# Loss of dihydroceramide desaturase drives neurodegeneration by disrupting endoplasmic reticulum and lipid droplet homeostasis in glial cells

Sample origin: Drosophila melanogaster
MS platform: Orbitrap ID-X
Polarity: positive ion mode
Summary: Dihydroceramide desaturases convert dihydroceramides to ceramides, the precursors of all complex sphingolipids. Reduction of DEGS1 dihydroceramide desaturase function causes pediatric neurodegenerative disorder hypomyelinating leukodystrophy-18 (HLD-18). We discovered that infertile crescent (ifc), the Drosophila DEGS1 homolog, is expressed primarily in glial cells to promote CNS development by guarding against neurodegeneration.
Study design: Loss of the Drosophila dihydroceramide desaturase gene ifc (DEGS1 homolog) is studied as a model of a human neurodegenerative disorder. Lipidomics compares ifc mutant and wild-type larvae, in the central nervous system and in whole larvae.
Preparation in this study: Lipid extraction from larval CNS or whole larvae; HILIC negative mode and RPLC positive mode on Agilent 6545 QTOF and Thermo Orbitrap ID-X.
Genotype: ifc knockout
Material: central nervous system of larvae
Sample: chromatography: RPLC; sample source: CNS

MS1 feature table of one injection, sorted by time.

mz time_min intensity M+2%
831.502 11.92 1.4e5 -
853.484 11.92 1.1e5 15
876.560 11.92 9.5e4 15
731.395 11.92 6.3e4 -
1328.718 11.92 6.2e4 37
664.353 11.92 5.5e4 -
1286.671 11.92 5.4e4 -
571.472 11.93 1.1e5 -
736.447 11.93 8.4e4 18
461.273 11.93 4.5e4 -
592.461 11.95 5.1e4 -
596.510 12.04 1.1e5 -
339.345 12.04 5.9e4 -
440.863 12.05 2.5e5 -
778.463 12.08 6.7e4 -
592.461 12.11 6.3e4 -
676.491 12.14 1.7e5 11
552.483 12.21 6.8e4 -
456.828 12.23 8.7e4 -
874.544 12.32 7.3e4 -
538.145 12.32 6.7e4 -
521.118 12.32 5.7e4 -
798.513 12.33 1.4e5 15
781.486 12.33 5.3e4 -
226.191 12.34 4.7e4 -
208.181 12.36 6.3e4 -
225.207 12.37 3.6e5 -
253.239 12.37 2.3e5 -
226.211 12.43 4.6e4 -
804.479 12.51 5.2e4 -
607.481 12.52 3.2e5 8
706.465 12.53 9.5e4 11
676.491 12.56 9.4e4 -
702.507 12.62 3.2e5 -
1027.429 12.63 6.0e4 -
547.472 12.63 3.3e5 8
829.484 12.63 2.1e5 14
731.246 12.64 3.3e5 -
807.502 12.64 3.2e5 13
852.559 12.64 1.9e5 14
1005.447 12.64 6.8e4 -
851.466 12.65 7.4e4 -
732.243 12.66 2.3e5 18
729.224 12.66 2.2e5 40
705.212 12.67 2.3e5 14
684.541 12.73 5.0e4 -
764.546 12.74 6.8e4 23
722.500 12.74 6.7e4 -
634.444 12.74 4.8e4 -
694.468 12.75 5.9e4 -
754.463 12.84 7.1e4 -
462.845 12.93 1.3e5 -
321.878 12.97 4.5e4 -
1004.718 13.02 1.3e5 -
939.595 13.03 1.5e5 19
690.507 13.03 8.8e4 -
961.651 13.03 1.5e5 -
590.481 13.04 2.8e5 7
833.517 13.04 2.5e5 16
548.434 13.04 2.2e5 5
855.499 13.04 2.1e5 -
604.497 13.04 1.7e5 10
1005.721 13.04 8.4e4 -
877.481 13.04 8.1e4 -
1018.733 13.04 7.4e4 -
634.444 13.04 4.5e4 -
573.488 13.05 2.6e5 9
878.575 13.05 1.9e5 14
1006.766 13.05 1.6e5 25
660.460 13.05 8.3e4 -
576.466 13.05 5.7e4 -
975.667 13.05 4.5e4 -
955.569 13.05 1.9e5 23
1031.462 13.05 7.8e4 -
1053.444 13.06 5.3e4 -
631.481 13.06 4.9e4 -
503.887 13.07 2.5e5 -
541.806 13.11 5.8e4 -
729.526 13.13 2.2e5 -
736.491 13.13 7.9e4 -
224.907 13.14 4.8e4 -
547.823 13.15 4.9e4 -
670.468 13.15 2.2e5 11
754.561 13.15 1.5e5 16
726.530 13.15 1.0e5 -
736.512 13.19 1.7e5 11
547.472 13.19 8.5e4 -
741.468 13.21 4.4e4 -
780.478 13.23 9.9e4 -
242.917 13.26 2.2e5 -
376.313 13.28 1.6e5 -
787.596 13.29 1.7e5 29
877.481 13.30 9.5e4 -
660.460 13.30 9.1e4 -
1075.426 13.30 4.5e4 -
573.488 13.31 2.7e5 8
878.575 13.31 2.3e5 14
1053.444 13.31 6.4e4 -
833.517 13.32 2.7e5 16
855.499 13.32 2.6e5 15
